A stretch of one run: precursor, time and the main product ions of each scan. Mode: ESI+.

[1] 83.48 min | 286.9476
```text
(88.026, 3);
(104.936, 100);
(129.099, 2);
(139.035, 8);
(142.988, 2);
(156.152, 3);
(177.128, 8);
(183.156, 5);
(184.064, 2);
(195.152, 4);
(205.052, 19);
(207.253, 2);
(209.090, 3);
(212.124, 5);
(213.177, 8);
(221.262, 2);
(222.988, 4);
(224.212, 3);
(224.988, 3);
(226.194, 9);
(227.173, 16);
(228.191, 7);
(228.987, 17);
(241.212, 5);
(243.054, 13);
(244.160, 12);
(245.184, 14);
(246.998, 3);
(251.178, 2);
(252.304, 5);
(253.182, 2);
(258.293, 4);
(259.299, 5);
(268.192, 18);
(269.236, 57);
(270.240, 12)
```

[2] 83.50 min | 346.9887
```text
(133.036, 4);
(135.085, 4);
(147.007, 5);
(149.070, 4);
(151.071, 4);
(160.981, 7);
(163.091, 4);
(186.965, 17);
(203.069, 15);
(207.264, 4);
(209.056, 5);
(213.171, 4);
(218.183, 4);
(219.022, 5);
(220.077, 9);
(244.300, 7);
(248.174, 3);
(259.188, 23);
(260.127, 4);
(262.092, 6);
(263.277, 8);
(265.018, 16);
(273.311, 7);
(275.146, 4);
(277.287, 8);
(285.314, 6);
(286.225, 6);
(287.177, 27);
(289.187, 25);
(291.305, 10);
(301.249, 14);
(305.213, 12);
(311.351, 11);
(328.303, 10);
(329.245, 100);
(330.154, 8)
```

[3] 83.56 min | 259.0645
```text
(81.067, 2);
(115.061, 5);
(121.040, 4);
(123.101, 3);
(126.117, 2);
(145.176, 2);
(147.094, 7);
(150.136, 5);
(155.106, 2);
(156.975, 34);
(161.161, 2);
(165.199, 2);
(166.158, 2);
(169.191, 3);
(173.188, 2);
(174.133, 5);
(175.169, 5);
(177.212, 34);
(180.121, 2);
(195.126, 5);
(197.188, 5);
(199.108, 30);
(200.125, 5);
(201.225, 11);
(203.090, 4);
(212.157, 12);
(214.176, 1);
(215.219, 24);
(216.090, 12);
(217.052, 100);
(223.094, 3);
(224.153, 2);
(226.251, 4);
(228.169, 4);
(241.247, 44);
(242.142, 15)
```

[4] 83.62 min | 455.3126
```text
(192.980, 8);
(209.053, 8);
(261.080, 7);
(267.112, 15);
(269.094, 7);
(270.074, 7);
(281.174, 10);
(283.202, 10);
(295.158, 12);
(299.065, 8);
(301.264, 10);
(315.248, 24);
(323.225, 16);
(325.201, 16);
(329.208, 22);
(337.329, 18);
(339.155, 10);
(353.265, 8);
(355.391, 8);
(359.061, 28);
(367.287, 16);
(369.975, 15);
(371.043, 32);
(372.993, 46);
(381.241, 16);
(395.167, 64);
(396.202, 10);
(397.205, 36);
(398.128, 8);
(399.163, 9);
(411.085, 18);
(413.246, 24);
(414.216, 8);
(419.314, 11);
(437.257, 100);
(438.326, 35)
```

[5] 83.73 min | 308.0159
```text
(133.036, 4);
(134.999, 4);
(138.040, 6);
(142.115, 5);
(149.964, 5);
(162.029, 7);
(162.982, 5);
(164.103, 8);
(170.114, 6);
(178.097, 13);
(180.158, 11);
(197.176, 6);
(207.069, 5);
(208.177, 4);
(210.234, 6);
(220.241, 11);
(222.953, 6);
(224.059, 5);
(231.120, 7);
(236.216, 4);
(247.272, 9);
(248.107, 28);
(249.239, 12);
(250.266, 19);
(251.111, 8);
(262.313, 4);
(263.177, 6);
(264.308, 6);
(265.197, 5);
(266.156, 14);
(266.999, 54);
(272.266, 5);
(280.295, 4);
(289.308, 33);
(290.188, 100);
(291.275, 25)
```

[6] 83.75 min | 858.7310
```text
(183.976, 100);
(184.936, 3);
(491.485, 3);
(573.763, 4);
(574.861, 5);
(601.500, 3);
(602.454, 7);
(629.781, 3);
(657.675, 4);
(674.650, 3);
(698.163, 3);
(715.539, 3);
(717.873, 3);
(738.557, 2);
(768.763, 3);
(769.645, 3);
(773.525, 14);
(774.275, 9);
(775.748, 3);
(776.825, 12);
(777.609, 3);
(796.064, 4);
(796.985, 3);
(798.636, 15);
(799.618, 11);
(800.471, 9);
(801.091, 8);
(801.753, 3);
(814.801, 4);
(816.370, 4);
(822.763, 4);
(823.733, 6);
(838.750, 3);
(839.967, 3);
(840.903, 26);
(841.859, 9)
```

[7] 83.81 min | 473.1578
```text
(103.075, 9);
(104.993, 9);
(153.052, 4);
(173.124, 3);
(184.077, 3);
(195.036, 83);
(211.094, 6);
(213.964, 4);
(214.067, 4);
(223.186, 4);
(227.038, 6);
(237.083, 51);
(255.119, 6);
(269.142, 4);
(296.942, 6);
(361.157, 31);
(410.656, 4);
(417.220, 100)
```

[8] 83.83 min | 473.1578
```text
(175.082, 2);
(195.025, 7);
(211.076, 2);
(237.006, 100);
(267.058, 3);
(287.057, 4);
(289.077, 2);
(290.941, 3);
(301.209, 2);
(311.292, 2);
(325.247, 3);
(341.273, 4);
(361.250, 3);
(363.167, 3);
(367.184, 2);
(369.254, 3);
(385.256, 5);
(388.168, 6);
(389.178, 5);
(391.174, 6);
(395.219, 3);
(397.340, 3);
(399.289, 3);
(401.359, 2);
(413.242, 18);
(415.177, 10);
(417.264, 84);
(427.406, 4);
(429.331, 2);
(431.183, 4);
(437.436, 6);
(445.821, 3);
(454.448, 8);
(455.354, 35);
(456.400, 9);
(465.318, 3)
```

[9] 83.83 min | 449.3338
```text
(109.101, 51);
(111.116, 42);
(149.023, 44);
(150.028, 57);
(154.815, 42);
(156.829, 35);
(159.118, 42);
(179.027, 100);
(207.961, 52);
(279.242, 46);
(350.656, 39);
(364.137, 41);
(367.187, 40);
(431.357, 47);
(431.395, 68)
```

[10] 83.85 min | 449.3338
```text
(85.034, 7);
(100.117, 10);
(141.127, 21);
(142.054, 24);
(142.995, 8);
(179.113, 10);
(195.153, 5);
(289.343, 14);
(290.275, 22);
(291.172, 28);
(295.066, 5);
(307.346, 6);
(309.269, 13);
(347.277, 7);
(361.341, 15);
(363.128, 6);
(364.277, 8);
(365.195, 5);
(367.171, 16);
(368.147, 6);
(375.339, 5);
(377.367, 6);
(387.379, 9);
(389.306, 43);
(390.473, 15);
(391.316, 19);
(392.293, 5);
(399.429, 5);
(405.356, 7);
(406.401, 9);
(407.378, 7);
(413.443, 6);
(419.415, 5);
(431.366, 100);
(432.325, 16);
(433.294, 10)
```

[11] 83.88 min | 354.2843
```text
(103.002, 100);
(119.011, 1);
(125.018, 1);
(155.110, 1);
(163.164, 1);
(175.111, 51);
(181.083, 2);
(183.134, 2);
(196.049, 1);
(223.127, 2);
(239.061, 1);
(253.115, 1);
(266.140, 1);
(267.075, 3);
(269.143, 4);
(272.129, 1);
(273.186, 1);
(277.330, 2);
(292.270, 3);
(294.262, 5);
(295.062, 1);
(296.210, 1);
(297.172, 3);
(310.280, 1);
(312.199, 2);
(313.180, 2);
(318.314, 2);
(319.215, 1);
(326.389, 1);
(336.300, 23);
(337.268, 34)
```

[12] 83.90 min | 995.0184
```text
(239.014, 3);
(254.191, 3);
(474.899, 3);
(543.579, 3);
(664.984, 4);
(752.950, 3);
(759.362, 3);
(782.676, 5);
(804.749, 3);
(831.400, 3);
(849.639, 3);
(854.175, 3);
(858.513, 6);
(865.640, 3);
(877.691, 3);
(881.935, 4);
(892.567, 3);
(894.864, 3);
(895.797, 3);
(905.591, 3);
(907.166, 2);
(909.914, 24);
(910.857, 6);
(913.558, 5);
(921.528, 3);
(934.212, 4);
(935.563, 9);
(937.161, 8);
(937.949, 6);
(943.237, 2);
(945.724, 4);
(951.901, 2);
(977.057, 18);
(977.946, 21);
(986.615, 7);
(995.014, 100)
```

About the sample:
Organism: Homo sapiens
Mass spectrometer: LTQ Orbitrap Velos
Treatment: icMERS-CoV infection
Method: lipidomics, positive mode
Material: Calu-3 2B4 cells
Time: 12 hours
Data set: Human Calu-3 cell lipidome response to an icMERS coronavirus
